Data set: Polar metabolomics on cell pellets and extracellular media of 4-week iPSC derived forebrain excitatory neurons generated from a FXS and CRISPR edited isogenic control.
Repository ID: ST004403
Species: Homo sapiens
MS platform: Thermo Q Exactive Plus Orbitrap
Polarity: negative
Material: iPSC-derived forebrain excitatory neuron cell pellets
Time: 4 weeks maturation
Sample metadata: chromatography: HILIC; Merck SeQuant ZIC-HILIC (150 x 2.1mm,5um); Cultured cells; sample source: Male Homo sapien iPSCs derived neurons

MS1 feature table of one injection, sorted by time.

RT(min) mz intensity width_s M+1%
7.28 226.084 3.1e5 11 -
7.28 189.089 3.0e5 10 -
7.28 240.100 2.9e5 11 -
7.28 294.111 2.9e5 31 -
7.28 221.104 2.9e5 34 -
7.28 188.082 2.8e5 21 -
7.28 163.050 2.8e5 17 -
7.28 215.105 2.8e5 27 -
7.28 208.062 2.8e5 10 -
7.28 263.105 2.8e5 10 -
7.28 283.096 2.7e5 10 -
7.28 187.081 2.7e5 27 -
7.28 249.089 2.7e5 31 -
7.28 252.089 2.6e5 7 -
7.28 214.109 2.6e5 13 -
7.28 224.058 2.6e5 7 -
7.28 238.085 2.6e5 13 -
7.28 129.045 2.5e5 11 -
7.28 209.067 2.5e5 19 -
7.28 153.066 2.5e5 24 -
7.28 250.085 2.5e5 13 -
7.28 241.121 2.4e5 7 -
7.28 216.053 2.4e5 9 -
7.28 92.013 2.3e5 11 -
7.28 225.054 2.3e5 21 -
7.28 261.111 2.3e5 6 -
7.28 122.054 2.3e5 10 -
7.28 280.096 2.3e5 32 -
7.28 190.081 2.3e5 16 -
7.28 252.066 2.2e5 21 -
7.28 256.121 2.2e5 9 -
7.28 308.127 2.2e5 31 -
7.28 202.038 2.1e5 9 -
7.28 108.032 2.0e5 11 -
7.28 199.098 2.0e5 6 -
7.28 264.066 2.0e5 4 -
7.28 312.122 1.9e5 11 -
7.28 251.069 1.9e5 4 -
7.28 223.083 1.9e5 14 -
7.28 233.104 1.8e5 7 -
